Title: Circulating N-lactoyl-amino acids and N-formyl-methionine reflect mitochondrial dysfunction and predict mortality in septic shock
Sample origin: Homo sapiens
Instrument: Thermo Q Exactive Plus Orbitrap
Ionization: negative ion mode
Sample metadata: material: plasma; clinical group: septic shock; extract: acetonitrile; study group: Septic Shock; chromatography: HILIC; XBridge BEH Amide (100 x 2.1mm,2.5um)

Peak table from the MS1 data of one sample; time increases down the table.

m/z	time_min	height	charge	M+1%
220.767	2.12	7.8e4	-	-
425.977	2.12	7.3e4	-	-
375.605	2.12	7.1e4	-	-
461.155	2.12	7.0e4	-	-
463.153	2.12	6.9e4	-	-
543.142	2.12	6.4e4	-	-
160.843	2.12	6.1e4	-	-
255.966	2.12	5.1e4	-	-
176.850	2.12	4.8e4	-	-
427.058	2.12	4.3e4	-	-
213.079	2.12	3.6e4	-	-
245.764	2.12	3.6e4	-	-
178.844	2.14	9.3e5	-	-
89.025	2.14	6.7e5	1	4
115.004	2.14	6.7e5	1	5
337.004	2.14	4.7e5	1	13
117.019	2.14	4.6e5	-	-
127.040	2.14	2.7e5	-	-
268.930	2.14	2.3e5	-	-
222.765	2.14	1.4e5	-	-
179.844	2.14	1.2e5	-	-
181.842	2.14	1.1e5	-	-
301.683	2.14	1.1e5	-	-
93.035	2.14	1.0e5	-	-
184.823	2.14	9.8e4	-	-
317.099	2.14	9.0e4	-	-
378.972	2.14	8.9e4	-	-
305.679	2.14	7.3e4	-	-
207.051	2.14	7.0e4	-	-
243.766	2.14	6.4e4	-	-
78.921	2.14	5.6e4	-	-
441.250	2.14	5.5e4	-	-
373.607	2.14	4.9e4	-	-
400.271	2.14	4.5e4	-	-
142.087	2.14	4.3e4	-	-
267.099	2.14	4.2e4	-	-
299.685	2.14	3.5e4	-	-
78.943	2.14	3.3e4	-	-
147.066	2.14	3.2e4	-	-
180.842	2.16	9.4e5	-	-
